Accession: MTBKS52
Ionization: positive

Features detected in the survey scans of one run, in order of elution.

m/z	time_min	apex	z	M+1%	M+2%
186.968	0.35	4.3e1	-	-	-
146.970	0.35	4.1e0	-	-	-
117.943	0.36	1.3e1	-	-	-
107.952	0.36	7.1e0	-	-	-
130.966	0.37	5.9e1	-	-	-
135.958	0.37	1.1e1	-	-	-
111.031	0.38	1.9e1	-	-	-
118.941	0.39	1.1e1	-	-	-
210.916	0.39	7.1e0	-	-	-
102.016	0.40	9.2e0	-	-	-
149.951	0.41	2.0e1	-	-	-
157.036	0.43	8.1e0	-	-	-
117.936	0.46	1.5e1	-	-	-
102.037	0.47	3.0e0	-	-	-
211.055	0.47	3.0e0	-	-	-
131.971	0.48	6.1e0	-	-	-
112.030	0.49	3.0e0	-	-	-
137.086	0.49	3.0e0	-	-	-
101.046	0.50	9.1e0	-	-	-
414.754	0.50	4.1e0	-	-	-
145.933	0.51	2.5e1	-	-	-
146.958	0.52	1.0e1	-	-	-
143.961	0.54	3.0e1	-	-	-
102.019	0.54	1.2e1	-	-	-
190.973	0.54	2.0e0	-	-	-
184.986	0.56	1.9e1	-	-	-
102.090	0.56	6.8e0	-	-	-
191.940	0.57	4.1e0	-	-	-
275.895	0.58	8.2e0	-	-	-
101.041	0.58	7.3e0	-	-	-
139.962	0.59	1.7e1	-	-	-
157.048	0.60	5.8e0	-	-	-
111.031	0.61	2.4e1	-	-	-
144.988	0.61	7.1e0	-	-	-
140.954	0.62	7.1e0	-	-	-
128.029	0.62	5.1e0	-	-	-
338.812	0.62	5.1e0	-	-	-
184.982	0.63	1.4e1	-	-	-
298.105	0.63	3.0e0	-	-	-
297.065	0.64	7.1e0	-	-	-
573.692	0.64	2.0e0	-	-	-
128.954	0.65	2.4e1	-	-	-
146.165	0.68	5.8e1	-	-	-
117.948	0.69	3.0e1	-	-	-
133.001	0.70	6.3e1	-	-	-
123.043	0.70	3.5e1	-	-	-
214.898	0.70	1.4e1	-	-	-
641.873	0.71	8.3e1	-	-	-
153.036	0.71	6.6e1	-	-	-
201.973	0.71	5.9e1	-	-	-
112.972	0.72	7.3e1	-	-	-
100.027	0.74	3.6e1	-	-	-
1118.413	0.78	6.2e1	-	-	-
714.648	0.79	7.4e1	-	-	-
120.067	0.85	7.5e1	-	-	-
149.064	0.86	9.1e1	-	-	-
118.089	0.87	8.6e1	-	-	-
202.951	0.89	4.5e1	-	-	-
279.073	0.94	5.6e1	-	-	-
396.038	0.96	7.0e1	-	-	-
146.094	0.96	7.2e1	-	-	-
775.134	0.97	6.3e1	-	-	-
798.110	0.97	2.4e1	-	-	-
157.017	0.99	5.4e1	-	-	-
279.029	0.99	2.6e1	-	-	-
652.908	1.00	1.2e1	-	-	-
572.057	1.01	3.0e1	-	-	-
141.963	1.01	1.9e1	-	-	-
487.022	1.01	1.7e1	-	-	-
495.015	1.01	5.4e1	-	-	-
145.045	1.02	1.9e1	-	-	-
396.073	1.06	2.7e1	-	-	-
102.057	1.07	1.4e1	-	-	-
524.008	1.07	8.3e0	-	-	-
138.058	1.07	1.4e1	-	-	-
111.023	1.08	1.3e1	-	-	-
233.976	1.08	1.0e1	-	-	-
258.094	1.09	8.1e0	-	-	-
277.967	1.12	8.7e1	-	-	-
115.046	1.12	9.1e0	-	-	-
172.979	1.12	1.8e1	-	-	-
363.976	1.13	3.8e1	-	-	-
356.162	1.15	1.1e1	-	-	-
106.049	1.15	8.1e0	-	-	-
113.027	1.16	7.7e0	-	-	-
339.100	1.18	2.4e1	-	-	-
134.042	1.18	2.2e1	-	-	-
104.109	1.18	1.8e1	-	-	-
146.099	1.18	1.0e1	-	-	-
111.043	1.18	1.3e1	-	-	-
147.076	1.19	3.0e1	-	-	-
189.051	1.19	8.1e0	-	-	-
365.104	1.26	6.6e1	-	-	-
130.969	1.26	3.1e1	-	-	-
242.989	1.27	3.0e1	-	-	-
229.018	1.28	3.0e0	-	-	-
116.072	1.29	1.0e1	-	-	-
305.996	1.29	7.1e0	-	-	-
128.020	1.29	6.1e0	-	-	-
148.062	1.34	4.6e1	-	-	-
367.103	1.34	6.1e0	-	-	-
104.103	1.38	3.0e0	-	-	-
202.957	1.39	2.3e1	-	-	-
283.920	1.39	1.0e1	-	-	-
277.937	1.40	7.1e0	-	-	-
303.956	1.40	1.7e1	-	-	-
111.027	1.40	1.5e1	-	-	-
191.022	1.42	9.1e0	-	-	-
148.054	1.43	1.9e1	-	-	-
141.962	1.45	8.3e1	-	-	-
113.979	1.45	8.1e0	-	-	-
179.048	1.45	5.8e1	-	-	-
419.935	1.45	5.1e0	-	-	-
298.971	1.46	9.8e0	-	-	-
113.956	1.47	1.1e1	-	-	-
233.061	1.47	1.0e1	-	-	-
482.085	1.47	1.0e1	-	-	-
116.066	1.47	6.3e0	-	-	-
101.041	1.48	8.4e0	-	-	-
462.967	1.49	3.4e1	-	-	-
261.051	1.49	1.9e1	-	-	-
440.982	1.51	8.2e1	-	-	-
111.010	1.51	6.6e1	-	-	-
875.976	1.51	1.7e1	-	-	-
232.994	1.51	1.5e1	-	-	-
287.985	1.52	5.9e1	-	-	-
193.037	1.52	4.5e1	-	-	-
431.979	1.52	1.1e1	-	-	-
117.928	1.55	6.1e0	-	-	-
344.934	1.56	1.5e1	-	-	-
185.036	1.56	6.5e0	-	-	-
673.182	1.56	5.1e0	-	-	-
314.974	1.56	9.7e0	-	-	-
128.953	1.57	2.2e1	-	-	-
188.088	1.57	1.9e1	-	-	-
119.057	1.58	1.0e1	-	-	-
166.068	1.58	8.1e0	-	-	-
243.996	1.58	6.1e0	-	-	-
291.940	1.61	2.1e1	-	-	-
141.962	1.67	9.2e1	-	-	-
158.963	1.67	9.1e1	-	-	-
111.029	1.67	2.5e1	-	-	-
114.970	1.67	1.5e1	-	-	-
236.946	1.68	9.1e0	-	-	-
120.065	1.69	7.1e0	-	-	-
130.007	1.70	1.0e1	-	-	-
365.103	1.71	2.1e1	-	-	-
206.022	1.72	5.1e0	-	-	-
142.972	1.75	9.8e0	-	-	-
117.940	1.77	1.1e1	-	-	-
123.055	1.77	4.1e0	-	-	-
182.992	1.78	1.4e1	-	-	-
143.963	1.79	1.8e1	-	-	-
102.095	1.79	6.1e0	-	-	-
115.959	1.81	4.1e0	-	-	-
130.969	1.82	4.6e1	-	-	-
158.005	1.83	2.0e1	-	-	-
114.961	1.83	9.1e0	-	-	-
189.955	1.89	3.6e1	-	-	-
307.577	1.89	8.1e1	-	-	-
213.984	1.89	7.8e1	-	-	-
221.094	1.90	3.0e1	-	-	-
102.018	1.91	1.5e1	-	-	-
141.959	1.93	5.9e1	-	-	-
170.047	1.93	5.2e1	-	-	-
111.026	1.94	3.4e1	-	-	-
186.959	1.97	3.0e1	-	-	-
112.016	1.99	5.1e0	-	-	-
159.978	2.00	9.1e0	-	-	-
241.155	2.00	5.1e1	-	-	-
141.961	2.01	8.3e1	-	-	-
297.096	2.01	3.0e0	-	-	-
158.020	2.02	1.2e1	-	-	-
111.984	2.06	4.1e0	-	-	-
128.951	2.07	2.6e1	-	-	-
139.021	2.08	1.6e1	-	-	-
130.003	2.08	8.1e0	-	-	-
166.092	2.10	7.1e0	-	-	-
229.153	2.11	2.7e1	-	-	-
157.051	2.11	6.1e0	-	-	-
111.021	2.11	3.0e1	-	-	-
149.951	2.12	9.1e0	-	-	-
158.005	2.13	2.1e1	-	-	-
154.988	2.13	1.3e1	-	-	-
140.999	2.14	9.1e0	-	-	-
113.965	2.15	3.1e1	-	-	-
130.969	2.18	6.2e1	-	-	-
200.998	2.18	6.1e0	-	-	-
119.067	2.18	5.2e0	-	-	-
114.975	2.19	1.3e1	-	-	-
100.503	2.19	5.9e0	-	-	-
141.959	2.21	6.2e1	-	-	-
185.970	2.21	9.1e0	-	-	-
119.049	2.21	6.7e0	-	-	-
297.074	2.22	4.1e0	-	-	-
171.991	2.23	1.1e1	-	-	-
126.961	2.25	4.1e0	-	-	-
177.104	2.27	3.2e1	-	-	-
110.012	2.27	1.0e1	-	-	-
143.969	2.28	1.1e1	-	-	-
112.958	2.28	6.1e0	-	-	-
114.976	2.29	1.4e1	-	-	-
101.100	2.29	4.1e0	-	-	-
137.053	2.30	5.1e0	-	-	-
140.045	2.31	2.2e1	-	-	-
141.060	2.31	2.0e1	-	-	-
128.951	2.32	2.3e1	-	-	-
130.965	2.33	4.7e1	-	-	-
117.942	2.33	8.1e0	-	-	-
141.962	2.34	6.9e1	-	-	-
208.953	2.34	7.2e0	-	-	-
119.055	2.37	7.4e0	-	-	-
113.965	2.39	3.5e1	-	-	-
100.513	2.39	6.9e0	-	-	-
130.968	2.40	7.8e1	-	-	-
102.024	2.41	1.3e1	-	-	-
100.508	2.41	9.1e0	-	-	-
132.114	2.41	4.1e0	-	-	-
169.978	2.42	8.1e0	-	-	-
114.974	2.46	1.6e1	-	-	-
208.946	2.49	1.0e1	-	-	-
112.017	2.53	1.2e1	-	-	-
130.013	2.53	8.3e0	-	-	-
111.026	2.54	4.4e1	-	-	-
121.090	2.55	6.9e1	-	-	-
452.167	2.56	8.1e1	-	-	-
285.872	2.56	3.0e0	-	-	-
100.508	2.58	1.1e1	-	-	-
143.049	2.59	5.1e0	-	-	-
128.941	2.60	1.5e1	-	-	-
113.967	2.60	4.0e1	-	-	-
141.956	2.61	5.9e1	-	-	-
130.000	2.64	6.5e0	-	-	-
102.030	2.65	9.1e0	-	-	-
155.032	2.66	6.3e1	-	-	-
100.509	2.66	5.8e0	-	-	-
111.970	2.66	4.1e0	-	-	-
156.975	2.67	1.0e1	-	-	-
130.009	2.67	7.3e0	-	-	-
158.019	2.68	1.8e1	-	-	-
139.014	2.68	9.7e0	-	-	-
117.941	2.68	7.1e0	-	-	-
110.021	2.69	1.7e1	-	-	-
112.950	2.69	5.1e0	-	-	-
406.149	2.71	1.9e1	-	-	-
113.961	2.72	2.8e1	-	-	-
193.930	2.72	9.1e0	-	-	-
143.036	2.74	7.7e0	-	-	-
112.014	2.75	1.3e1	-	-	-
101.039	2.76	7.1e0	-	-	-
128.950	2.77	2.4e1	-	-	-
130.969	2.77	7.1e1	-	-	-
117.941	2.77	8.7e0	-	-	-
179.070	2.79	4.1e0	-	-	-
143.965	2.80	1.0e1	-	-	-
157.033	2.80	7.1e0	-	-	-
111.021	2.81	4.4e1	-	-	-
113.977	2.82	1.8e1	-	-	-
112.018	2.82	1.5e1	-	-	-
176.975	2.82	3.0e0	-	-	-
141.963	2.84	8.3e1	-	-	-
101.045	2.85	1.2e1	-	-	-
113.965	2.86	3.2e1	-	-	-
157.085	2.88	1.0e1	-	-	-
235.140	2.89	3.0e1	-	-	-
114.973	2.89	1.1e1	-	-	-
159.963	2.91	1.4e1	-	-	-
184.947	2.92	5.1e0	-	-	-
111.981	2.93	7.1e0	-	-	-
169.979	2.93	7.2e0	-	-	-
101.040	2.94	1.1e1	-	-	-
145.944	2.97	1.5e1	-	-	-
110.020	3.03	1.6e1	-	-	-
111.522	3.03	8.1e0	-	-	-
146.056	3.03	8.1e0	-	-	-
147.053	3.03	7.1e0	-	-	-
130.971	3.04	8.1e1	-	-	-
175.054	3.04	4.1e0	-	-	-
114.970	3.06	1.5e1	-	-	-
101.044	3.06	9.1e0	-	-	-
158.007	3.07	3.0e1	-	-	-
102.016	3.07	1.5e1	-	-	-
353.087	3.08	4.7e1	-	-	-
102.085	3.08	5.1e0	-	-	-
112.955	3.09	4.1e0	-	-	-
100.013	3.09	4.1e0	-	-	-
112.014	3.11	1.5e1	-	-	-
158.010	3.12	2.6e1	-	-	-
157.080	3.13	2.2e1	-	-	-
141.961	3.14	5.1e1	-	-	-
119.050	3.15	6.8e0	-	-	-
202.944	3.15	1.2e1	-	-	-
111.024	3.16	5.2e1	-	-	-
130.008	3.17	1.3e1	-	-	-
110.018	3.18	1.7e1	-	-	-
129.038	3.19	1.4e1	-	-	-
169.968	3.19	8.1e0	-	-	-
102.017	3.20	9.4e0	-	-	-
143.038	3.20	4.1e0	-	-	-
204.054	3.20	3.0e0	-	-	-
406.169	3.24	8.1e0	-	-	-
149.952	3.26	9.1e0	-	-	-
112.019	3.29	1.7e1	-	-	-
111.975	3.29	1.1e1	-	-	-
158.003	3.30	3.0e1	-	-	-
156.968	3.30	1.3e1	-	-	-
199.987	3.32	4.7e0	-	-	-
114.968	3.35	1.2e1	-	-	-
186.959	3.37	5.3e1	-	-	-
141.961	3.38	5.0e1	-	-	-
313.894	3.38	5.1e0	-	-	-
111.983	3.41	6.1e0	-	-	-
325.060	3.42	4.7e1	-	-	-
114.975	3.42	7.1e0	-	-	-
147.050	3.42	1.3e1	-	-	-
114.975	3.43	7.1e0	-	-	-
200.996	3.43	6.1e0	-	-	-
145.931	3.45	1.2e1	-	-	-
279.151	3.46	1.1e1	-	-	-
130.015	3.46	1.0e1	-	-	-
149.960	3.48	1.0e1	-	-	-
117.938	3.49	7.1e0	-	-	-
102.041	3.49	5.8e0	-	-	-
158.002	3.50	2.8e1	-	-	-
112.016	3.50	1.9e1	1	16	-
114.966	3.51	1.7e1	-	-	-
156.968	3.51	1.4e1	-	-	-
128.952	3.53	3.7e1	-	-	-
157.995	3.53	2.8e1	-	-	-
111.978	3.53	1.2e1	-	-	-
143.958	3.53	9.1e0	-	-	-
142.975	3.54	7.8e0	-	-	-
156.988	3.55	8.5e0	-	-	-
139.041	3.56	8.4e0	-	-	-
100.511	3.57	1.0e1	-	-	-
113.964	3.59	3.7e1	-	-	-
436.174	3.60	6.6e1	-	-	-
101.054	3.60	7.1e0	-	-	-
100.504	3.60	5.1e0	-	-	-
111.017	3.61	3.5e1	-	-	-
114.970	3.61	7.4e0	-	-	-
147.042	3.61	6.1e0	-	-	-
143.961	3.62	1.1e1	-	-	-
682.081	3.62	8.8e0	-	-	-
130.968	3.63	7.4e1	-	-	-
438.180	3.64	6.7e1	-	-	-
111.021	3.64	5.7e1	-	-	-
111.977	3.64	6.1e0	-	-	-
154.993	3.69	1.6e1	-	-	-
111.521	3.69	5.1e0	-	-	-
158.008	3.71	3.4e1	-	-	-
128.949	3.71	2.6e1	-	-	-
143.958	3.71	1.4e1	-	-	-
115.955	3.71	5.7e0	-	-	-
159.964	3.73	1.2e1	-	-	-
193.924	3.73	5.9e0	-	-	-
111.024	3.76	5.6e1	-	-	-
186.951	3.77	3.9e1	-	-	-
102.091	3.77	6.1e0	-	-	-
144.991	3.77	3.0e0	-	-	-
102.025	3.78	1.1e1	-	-	-
156.962	3.78	8.1e0	-	-	-
143.050	3.78	7.1e0	-	-	-
611.120	3.80	9.1e0	-	-	-
171.992	3.81	1.6e1	-	-	-
338.552	3.81	6.4e1	-	-	-
585.348	3.82	2.7e1	-	-	-
1217.136	3.82	1.7e1	-	-	-
114.972	3.83	9.1e0	-	-	-
143.960	3.83	7.3e0	-	-	-
727.210	3.85	4.7e1	-	-	-
407.162	3.86	3.8e1	-	-	-
614.151	3.86	6.8e1	-	-	-
141.962	3.86	5.2e1	-	-	-
606.098	3.86	1.0e1	-	-	-
1184.242	3.87	4.9e1	-	-	-
1216.169	3.87	3.3e1	-	-	-
586.572	3.87	1.0e1	-	-	-
139.026	3.90	1.2e1	-	-	-
649.116	3.92	3.5e1	-	-	-
449.092	3.94	4.5e1	-	-	-
128.951	3.95	3.1e1	-	-	-
175.147	3.99	3.0e1	-	-	-
182.980	3.99	2.0e1	-	-	-
101.036	3.99	5.1e0	-	-	-
241.887	4.00	4.1e0	-	-	-
154.991	4.01	2.2e1	-	-	-
112.011	4.03	2.4e1	-	-	-
643.145	4.03	1.2e1	-	-	-
130.965	4.04	7.8e1	-	-	-
113.969	4.04	3.8e1	-	-	-
128.967	4.04	1.6e1	-	-	-
272.147	4.05	6.0e0	-	-	-
159.978	4.06	1.1e1	-	-	-
128.941	4.07	1.9e1	-	-	-
102.031	4.07	7.1e0	-	-	-
141.963	4.08	4.6e1	-	-	-
130.010	4.08	1.1e1	-	-	-
481.979	4.08	1.9e1	-	-	-
202.958	4.08	9.1e0	-	-	-
